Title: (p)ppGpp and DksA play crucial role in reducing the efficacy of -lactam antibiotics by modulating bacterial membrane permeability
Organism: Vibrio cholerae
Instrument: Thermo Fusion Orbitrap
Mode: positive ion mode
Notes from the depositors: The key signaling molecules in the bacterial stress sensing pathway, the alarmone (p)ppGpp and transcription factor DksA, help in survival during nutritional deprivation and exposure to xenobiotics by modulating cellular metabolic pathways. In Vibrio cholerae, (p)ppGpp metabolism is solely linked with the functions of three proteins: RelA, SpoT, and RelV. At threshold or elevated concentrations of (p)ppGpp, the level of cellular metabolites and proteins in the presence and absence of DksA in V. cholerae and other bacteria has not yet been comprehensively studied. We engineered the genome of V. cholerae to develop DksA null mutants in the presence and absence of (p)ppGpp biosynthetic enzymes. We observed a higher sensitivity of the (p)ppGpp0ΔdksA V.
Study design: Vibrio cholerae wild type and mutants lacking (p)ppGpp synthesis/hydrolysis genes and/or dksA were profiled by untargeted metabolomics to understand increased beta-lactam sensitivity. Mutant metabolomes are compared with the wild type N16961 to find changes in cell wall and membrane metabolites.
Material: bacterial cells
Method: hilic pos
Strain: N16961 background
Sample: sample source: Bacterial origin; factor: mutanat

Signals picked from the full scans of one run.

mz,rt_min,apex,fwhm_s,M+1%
423.982,6.22,3.5e4,12,-
665.241,6.22,2.4e4,7,-
325.223,6.22,2.4e4,11,-
640.045,6.22,2.3e4,7,-
377.130,6.22,2.3e4,7,-
362.999,6.22,2.2e4,11,-
132.066,6.22,1.8e4,9,-
408.008,6.22,1.7e4,11,-
97.029,6.22,1.7e4,11,-
257.053,6.22,1.5e4,9,-
186.076,6.22,1.3e4,18,-
263.087,6.22,1.3e4,5,-
887.126,6.22,1.3e4,9,-
400.955,6.22,1.2e4,11,-
232.959,6.22,1.2e4,11,-
70.065,6.22,1.2e4,21,-
267.134,6.22,1.2e4,12,-
137.059,6.22,1.1e4,12,-
231.026,6.22,1.1e4,11,-
364.135,6.22,9.0e3,7,-
353.223,6.22,6.6e3,50,-
286.176,6.22,5.5e3,9,-
210.977,6.22,5.5e3,7,-
284.053,6.25,6.2e4,11,-
340.019,6.25,4.4e4,12,-
521.816,6.25,3.8e4,7,-
248.933,6.25,3.2e4,12,-
288.203,6.25,3.0e4,7,-
349.054,6.25,2.8e4,11,-
204.009,6.25,2.3e4,7,-
112.896,6.25,2.0e4,11,-
283.069,6.25,1.9e4,7,-
345.071,6.25,1.9e4,16,-
270.181,6.25,1.7e4,7,-
363.081,6.25,1.5e4,12,-
504.267,6.25,1.3e4,7,-
306.938,6.25,1.3e4,12,-
308.064,6.25,1.2e4,11,-
268.982,6.25,1.1e4,12,-
324.046,6.25,9.8e3,9,-
76.039,6.25,9.3e3,7,-
138.055,6.25,8.2e3,9,-
299.100,6.25,7.2e3,7,-
302.064,6.27,5.4e4,11,-
322.125,6.27,4.2e4,9,-
150.113,6.27,3.8e4,11,-
330.070,6.27,3.7e4,9,-
664.116,6.27,3.1e4,7,-
646.056,6.27,3.1e4,9,-
227.114,6.27,2.4e4,12,-
408.090,6.27,2.2e4,9,-
203.114,6.27,2.1e4,7,-
360.069,6.27,1.6e4,9,-
508.963,6.27,1.6e4,9,-
213.016,6.27,1.4e4,12,-
87.044,6.27,1.4e4,11,-
145.050,6.27,9.5e3,16,-
203.086,6.27,7.9e3,9,-
201.123,6.27,7.1e3,11,-
109.076,6.27,7.1e3,51,-
630.083,6.27,7.0e3,7,-
323.299,6.27,5.5e3,48,-
116.011,6.30,5.6e4,11,-
596.979,6.30,4.3e4,7,-
521.067,6.30,4.0e4,7,-
148.043,6.30,3.0e4,7,-
244.129,6.30,2.9e4,7,-
543.049,6.30,2.6e4,5,-
203.139,6.30,2.5e4,9,-
581.005,6.30,2.3e4,7,-
248.032,6.30,1.9e4,37,-
273.037,6.30,1.5e4,11,-
288.192,6.30,1.2e4,7,-
399.971,6.30,9.8e3,14,-
86.060,6.30,9.0e3,12,-
412.042,6.30,8.9e3,21,-
81.053,6.30,8.6e3,51,-
367.238,6.30,7.8e3,46,-
112.051,6.33,7.1e4,11,-
402.021,6.33,6.1e4,11,-
225.016,6.33,3.9e4,11,-
258.110,6.33,3.7e4,7,-
227.139,6.33,3.4e4,7,-
472.882,6.33,3.0e4,12,-
243.026,6.33,2.9e4,12,-
434.926,6.33,2.8e4,11,-
223.083,6.33,2.7e4,9,-
624.095,6.33,2.2e4,7,-
106.050,6.33,2.1e4,9,-
456.908,6.33,1.9e4,14,-
470.370,6.33,1.8e4,7,-
297.217,6.33,1.5e4,23,-
152.057,6.33,1.5e4,12,-
129.102,6.33,1.5e4,9,-
230.114,6.33,1.5e4,9,-
346.041,6.33,1.4e4,11,-
662.051,6.33,1.4e4,7,-
247.048,6.33,1.1e4,34,-
443.106,6.33,1.1e4,9,-
157.097,6.33,1.0e4,7,-
170.129,6.33,9.8e3,16,-
473.265,6.33,9.5e3,23,-
169.097,6.33,9.1e3,27,-
439.977,6.33,8.1e3,9,-
679.065,6.33,7.7e3,7,-
474.880,6.33,5.4e3,14,-
168.077,6.36,6.9e4,9,-
556.138,6.36,3.6e4,7,-
556.322,6.36,3.4e4,9,51
268.085,6.36,3.4e4,9,-
635.141,6.36,2.7e4,9,-
517.012,6.36,2.4e4,9,-
465.993,6.36,2.2e4,27,-
205.118,6.36,2.1e4,7,-
351.059,6.36,1.9e4,9,-
386.047,6.36,1.7e4,11,-
570.859,6.36,1.5e4,11,-
689.071,6.36,1.5e4,9,-
418.952,6.36,1.5e4,11,-
554.885,6.36,1.5e4,12,-
197.128,6.36,1.4e4,7,-
171.113,6.36,1.3e4,11,-
501.038,6.36,1.3e4,9,-
629.839,6.36,1.2e4,7,-
127.039,6.36,1.2e4,12,-
200.032,6.36,1.1e4,9,-
190.120,6.36,1.1e4,7,-
537.954,6.36,1.0e4,12,-
690.818,6.36,9.4e3,11,-
115.087,6.36,8.3e3,21,-
158.096,6.36,7.3e3,39,-
706.791,6.36,7.1e3,11,-
521.980,6.36,6.2e3,9,-
198.053,6.39,5.6e4,7,-
214.059,6.39,4.6e4,9,-
357.286,6.39,3.5e4,7,-
291.975,6.39,2.8e4,7,-
145.134,6.39,2.7e4,9,-
238.045,6.39,2.6e4,7,-
172.097,6.39,2.5e4,7,-
110.071,6.39,1.9e4,9,-
429.040,6.39,1.2e4,25,-
673.097,6.39,1.0e4,9,-
787.048,6.39,9.5e3,9,-
395.071,6.39,9.3e3,7,-
131.082,6.39,9.1e3,51,-
359.229,6.39,8.9e3,7,-
113.071,6.39,7.7e3,12,-
668.835,6.39,6.7e3,12,-
218.984,6.39,6.0e3,20,-
506.783,6.42,2.5e4,12,-
484.202,6.42,2.5e4,7,-
568.138,6.42,1.9e4,11,-
272.873,6.42,1.8e4,14,-
404.026,6.42,1.2e4,23,-
227.079,6.42,1.1e4,11,-
175.133,6.42,1.0e4,193,-
108.056,6.42,9.8e3,37,-
538.131,6.42,8.4e3,7,-
508.003,6.42,7.5e3,37,-
778.648,6.42,7.2e3,12,-
141.114,6.42,7.0e3,41,-
450.019,6.42,6.9e3,20,-
216.027,6.42,6.7e3,7,-
153.127,6.42,5.6e3,14,-
221.138,6.42,5.4e3,39,-
266.106,6.45,5.4e4,7,-
329.086,6.45,4.2e4,7,-
544.739,6.45,4.2e4,12,-
111.055,6.45,3.7e4,39,-
312.827,6.45,2.5e4,20,-
408.806,6.45,2.4e4,14,-
429.138,6.45,2.4e4,7,-
246.108,6.45,2.3e4,9,-
490.809,6.45,1.8e4,12,-
512.791,6.45,1.8e4,12,-
392.832,6.45,1.8e4,12,-
636.108,6.45,1.4e4,7,-
680.672,6.45,1.3e4,12,-
142.948,6.45,1.2e4,37,-
361.245,6.45,1.2e4,7,-
546.736,6.45,1.2e4,14,-
642.716,6.45,1.1e4,7,-
107.070,6.45,1.1e4,41,-
762.674,6.45,8.6e3,9,-
626.742,6.45,7.4e3,11,-
508.781,6.45,6.3e3,12,-
187.126,6.45,6.3e3,43,-
442.966,6.45,6.2e3,18,-
89.060,6.45,6.1e3,34,-
309.247,6.45,5.6e3,37,-
142.035,6.45,5.6e3,34,-
521.959,6.45,5.5e3,20,-
272.864,6.45,4.9e3,18,-
158.922,6.48,6.9e4,28,-
230.186,6.48,4.0e4,9,-
441.111,6.48,3.1e4,7,-
528.765,6.48,3.0e4,16,-
688.174,6.48,2.5e4,9,-
278.881,6.48,2.3e4,20,-
